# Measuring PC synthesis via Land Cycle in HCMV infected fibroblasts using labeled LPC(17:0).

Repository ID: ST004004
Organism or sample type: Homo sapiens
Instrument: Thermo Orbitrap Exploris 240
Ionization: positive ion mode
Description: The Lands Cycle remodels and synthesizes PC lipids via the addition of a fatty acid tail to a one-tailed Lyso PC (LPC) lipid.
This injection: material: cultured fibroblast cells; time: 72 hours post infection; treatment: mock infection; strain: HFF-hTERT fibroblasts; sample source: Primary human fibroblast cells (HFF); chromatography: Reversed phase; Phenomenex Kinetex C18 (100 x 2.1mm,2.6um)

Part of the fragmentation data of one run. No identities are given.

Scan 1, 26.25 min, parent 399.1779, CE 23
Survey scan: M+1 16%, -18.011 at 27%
• (56.9248, 2)
• (57.0073, 2)
• (59.0586, 2)
• (228.9639, 4)
• (365.4532, 2)
• (399.1776, 100)

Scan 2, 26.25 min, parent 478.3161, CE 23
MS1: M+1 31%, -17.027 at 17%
• (82.9921, 23)
• (87.9244, 23)
• (226.8693, 22)
• (228.9608, 100)

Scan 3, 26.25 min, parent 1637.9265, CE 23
• (174.0344, 21)
• (180.4247, 28)
• (202.0893, 43)
• (210.2604, 23)
• (228.9706, 100)
• (330.7538, 21)
• (473.9879, 21)
• (768.5911, 24)
• (780.3026, 23)

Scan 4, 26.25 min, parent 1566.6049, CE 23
• (404.0831, 93)
• (482.5938, 100)
• (485.7621, 98)
• (619.8528, 88)
• (647.2068, 96)

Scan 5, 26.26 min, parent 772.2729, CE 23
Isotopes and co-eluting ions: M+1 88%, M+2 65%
• (89.3974, 70)
• (99.3531, 67)
• (99.5996, 61)
• (101.1388, 71)
• (162.0072, 70)
• (205.3926, 65)
• (239.0939, 100)
• (294.6113, 70)
• (356.6444, 65)

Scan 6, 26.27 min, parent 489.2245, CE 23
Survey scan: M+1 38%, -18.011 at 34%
• (59.0079, 4)
• (77.0157, 4)
• (99.0174, 4)
• (118.1466, 4)
• (228.9690, 8)
• (400.9835, 6)
• (489.2250, 100)

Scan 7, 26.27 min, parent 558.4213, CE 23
• (69.0074, 69)
• (70.0235, 100)
• (210.0988, 90)
• (341.7202, 87)
• (387.9818, 86)
• (421.2065, 95)

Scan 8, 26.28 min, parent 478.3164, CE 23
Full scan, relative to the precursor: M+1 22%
• (60.0175, 83)
• (113.9954, 95)
• (200.1629, 92)
• (385.9398, 91)
• (388.3412, 99)
• (389.0763, 95)
• (399.8634, 100)
• (458.5423, 92)

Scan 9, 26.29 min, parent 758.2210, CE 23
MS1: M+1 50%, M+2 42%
• (126.9676, 5)
• (149.0451, 18)
• (165.9180, 5)
• (167.0554, 8)
• (221.0847, 19)
• (225.0427, 8)
• (228.9664, 10)
• (239.0958, 15)
• (248.1825, 6)
• (281.0515, 43)
• (281.8282, 7)
• (295.1028, 7)
• (299.0616, 100)
• (341.0189, 13)
• (355.0703, 51)
• (359.0285, 40)
• (369.1209, 10)
• (415.0368, 49)
• (429.0887, 70)
• (496.7732, 6)
• (503.1068, 50)
• (758.2264, 6)

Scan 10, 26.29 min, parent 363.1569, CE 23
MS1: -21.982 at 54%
• (62.9618, 17)
• (200.8551, 17)
• (206.1958, 17)
• (220.0582, 18)
• (223.0549, 16)
• (228.9639, 19)
• (299.7294, 16)
• (363.1567, 100)

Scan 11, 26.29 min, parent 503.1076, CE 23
• (123.0084, 25)
• (149.0446, 37)
• (167.0553, 26)
• (281.0509, 27)
• (290.0508, 26)
• (299.0625, 100)
• (309.3002, 31)
• (415.0378, 69)
• (445.4492, 26)

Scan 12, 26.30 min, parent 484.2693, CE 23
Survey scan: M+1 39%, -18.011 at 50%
• (114.9397, 18)
• (125.8693, 17)
• (133.0857, 21)
• (163.8235, 18)
• (484.2747, 100)
